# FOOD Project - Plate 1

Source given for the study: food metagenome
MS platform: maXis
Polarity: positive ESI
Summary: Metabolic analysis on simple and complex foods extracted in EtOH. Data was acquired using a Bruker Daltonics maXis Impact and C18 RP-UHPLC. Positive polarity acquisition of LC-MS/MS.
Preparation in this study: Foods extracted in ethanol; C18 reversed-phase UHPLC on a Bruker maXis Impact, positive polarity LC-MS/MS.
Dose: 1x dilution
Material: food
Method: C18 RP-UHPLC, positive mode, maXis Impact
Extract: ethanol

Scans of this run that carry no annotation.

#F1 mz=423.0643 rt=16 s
80.9482  5%
185.0427  10%
203.0535  33%
347.0975  4%
365.1062  100%
366.1088  13%

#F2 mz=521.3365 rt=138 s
102.0907  19%
302.1996  10%
485.3596  100%
486.3635  35%
487.3665  5%

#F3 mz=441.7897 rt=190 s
81.0685  8%
84.0824  12%
102.0908  80%
115.0404  11%
123.1177  52%
127.0411  9%
128.1044  12%
138.0917  6%
145.0502  20%
159.0660  16%
184.1686  5%
193.1350  6%
202.1073  100%
203.1119  16%
216.1251  80%
217.1254  13%
228.1200  5%
234.1784  11%
284.1862  16%
284.6853  5%
285.1847  13%
286.1802  5%
298.2014  9%
302.2003  5%
324.2160  14%
334.7286  26%
335.2320  11%
335.7336  6%
385.2722  6%
439.1581  6%
441.7885  12%

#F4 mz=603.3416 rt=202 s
123.1174  5%
166.1610  6%
284.1861  9%
285.1835  5%
485.2875  15%
567.3642  100%
568.3673  36%
569.3729  5%

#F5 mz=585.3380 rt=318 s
102.0922  5%
115.0404  4%
123.1161  18%
159.0660  11%
202.1087  6%
216.1230  100%
217.1249  8%
242.1354  5%
371.2203  6%
451.1852  4%
585.3401  23%

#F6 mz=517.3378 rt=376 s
104.1080  17%
125.0005  4%
146.9832  7%
184.0732  100%
185.0762  6%
457.2266  18%
458.2370  7%

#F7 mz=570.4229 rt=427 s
133.0856  6%
136.0761  7%
227.2012  100%
228.2050  16%
396.2940  6%
470.3270  9%
488.3378  17%
489.3387  5%
550.2921  16%
551.2972  5%
568.3049  47%

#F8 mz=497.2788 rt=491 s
184.0726  6%
365.1823  5%
441.2159  29%
494.5674  100%
495.5688  48%
497.2811  90%

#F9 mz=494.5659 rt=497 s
86.0950  5%
184.0703  6%
307.1126  13%
363.1738  13%
494.5666  100%

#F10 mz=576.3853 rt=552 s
89.0582  5%
133.0842  5%
166.0891  11%
242.8452  8%
300.8087  6%
569.3205  6%
576.3878  100%

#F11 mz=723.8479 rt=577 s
108.0859  49%
117.0896  40%
157.1048  40%
157.1233  40%
175.1350  55%
186.1273  30%
215.1491  31%
342.2201  30%
351.2281  61%
365.1075  37%
409.2677  30%
438.2919  89%
439.2949  30%
447.2850  63%
467.3072  68%
496.3317  38%
496.8352  100%
497.3308  39%
505.3405  72%
525.3574  65%
621.4266  61%
679.4645  51%
680.4561  31%
720.7505  30%

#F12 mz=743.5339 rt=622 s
87.0435  23%
99.0813  39%
115.0766  24%
117.0892  52%
175.1318  54%
186.1285  28%
215.1495  26%
371.2389  30%
380.2491  26%
389.2145  22%
389.2512  41%
409.2704  39%
409.7674  36%
438.2889  51%
438.7933  54%
447.2997  35%
448.3019  24%
467.3067  81%
467.8106  60%
496.3326  100%
496.8318  36%
505.3362  56%
506.3308  30%
525.3439  44%
525.8558  23%
554.3808  44%
554.8784  28%
563.3745  51%
583.8997  22%
612.9169  24%
621.4109  34%
622.4164  34%
679.4619  43%
680.4650  31%
699.4865  24%
737.5017  66%

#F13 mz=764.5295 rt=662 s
115.0741  3%
117.0914  4%
118.0950  3%
244.1664  4%
255.1553  3%
273.1862  3%
331.2138  3%
371.2446  3%
380.2443  7%
389.2560  5%
409.2667  6%
438.2899  7%
438.7869  5%
447.2943  5%
467.3146  5%
467.8080  4%
496.3288  7%
504.3185  3%
505.3404  7%
525.3509  4%
525.8557  5%
554.3755  4%
563.3793  3%
584.3958  3%
621.4223  4%
622.4163  4%
641.4423  4%
679.4710  3%
737.5082  6%
761.0231  5%
761.2714  4%
764.5295  100%

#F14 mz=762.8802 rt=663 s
117.0929  68%
157.1254  55%
186.1243  94%
233.1797  53%
351.2300  69%
371.2473  38%
380.2496  50%
380.7518  48%
389.2509  69%
409.2672  76%
409.7722  53%
438.2840  70%
438.7903  46%
447.2921  87%
448.2985  47%
467.3017  60%
496.3270  44%
496.8356  51%
505.3351  100%
525.3579  60%
563.3839  59%
583.3948  60%
612.8969  43%
621.4171  37%
679.4592  56%
737.4977  47%
738.5038  45%
759.5212  46%
760.7632  38%

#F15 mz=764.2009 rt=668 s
117.0908  10%
157.1066  6%
175.1346  6%
233.1735  7%
291.2125  5%
351.2234  7%
380.2486  10%
380.7475  10%
409.2668  13%
438.2939  14%
447.2912  7%
467.3125  12%
467.8121  11%
496.3341  12%
496.8328  8%
505.3333  10%
525.3524  5%
525.8546  9%
563.3782  5%
583.4065  5%
583.8945  7%
612.4191  5%
621.4160  6%
641.4316  5%
679.4565  10%
737.5032  12%
760.7736  7%
761.0322  7%
764.1924  100%

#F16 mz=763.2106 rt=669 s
108.0864  44%
117.0907  50%
175.1303  36%
186.1220  29%
215.1463  39%
233.1689  37%
371.2430  35%
380.2463  45%
389.2498  37%
409.2698  68%
438.2903  80%
447.2899  70%
467.3117  100%
496.3266  47%
525.3760  33%
525.8574  62%
554.3854  33%
563.3729  36%
760.7682  55%
761.0272  72%

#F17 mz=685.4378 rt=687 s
665.4546  2%
685.4349  100%
